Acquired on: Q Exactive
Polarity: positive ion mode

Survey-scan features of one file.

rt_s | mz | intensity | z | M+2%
570 | 363.114 | 1.0e5 | - | -
570 | 296.097 | 1.0e5 | - | -
570 | 254.074 | 9.6e4 | - | -
570 | 395.093 | 9.2e4 | - | -
570 | 284.294 | 8.7e4 | - | -
570 | 367.102 | 8.6e4 | - | -
570 | 144.029 | 8.1e4 | - | -
570 | 124.039 | 7.5e4 | - | -
570 | 286.055 | 7.4e4 | - | -
570 | 347.058 | 7.2e4 | - | -
571 | 298.096 | 3.2e5 | - | -
571 | 300.090 | 1.4e5 | - | -
571 | 435.092 | 1.3e5 | - | -
571 | 275.087 | 1.3e5 | - | -
571 | 138.055 | 1.1e5 | - | -
571 | 575.031 | 9.5e4 | - | -
571 | 245.113 | 9.0e4 | - | -
571 | 188.055 | 8.9e4 | - | -
571 | 417.044 | 7.7e4 | - | -
573 | 148.084 | 3.6e5 | - | -
573 | 311.094 | 3.5e5 | - | -
573 | 290.067 | 2.7e5 | - | -
573 | 92.046 | 2.5e5 | - | -
573 | 172.061 | 2.5e5 | - | -
573 | 400.080 | 2.2e5 | - | -
573 | 198.053 | 2.0e5 | - | -
573 | 290.098 | 1.7e5 | - | -
573 | 333.176 | 1.7e5 | - | -
573 | 74.096 | 1.3e5 | - | -
574 | 180.086 | 5.3e5 | - | -
574 | 330.072 | 4.5e5 | - | -
574 | 507.113 | 3.7e5 | - | -
574 | 155.043 | 3.0e5 | - | -
574 | 175.071 | 2.8e5 | - | -
574 | 425.043 | 2.3e5 | - | -
574 | 244.165 | 2.0e5 | - | -
574 | 234.076 | 1.6e5 | - | -
574 | 272.171 | 1.6e5 | - | -
574 | 246.156 | 1.4e5 | - | -
574 | 172.133 | 1.2e5 | - | -
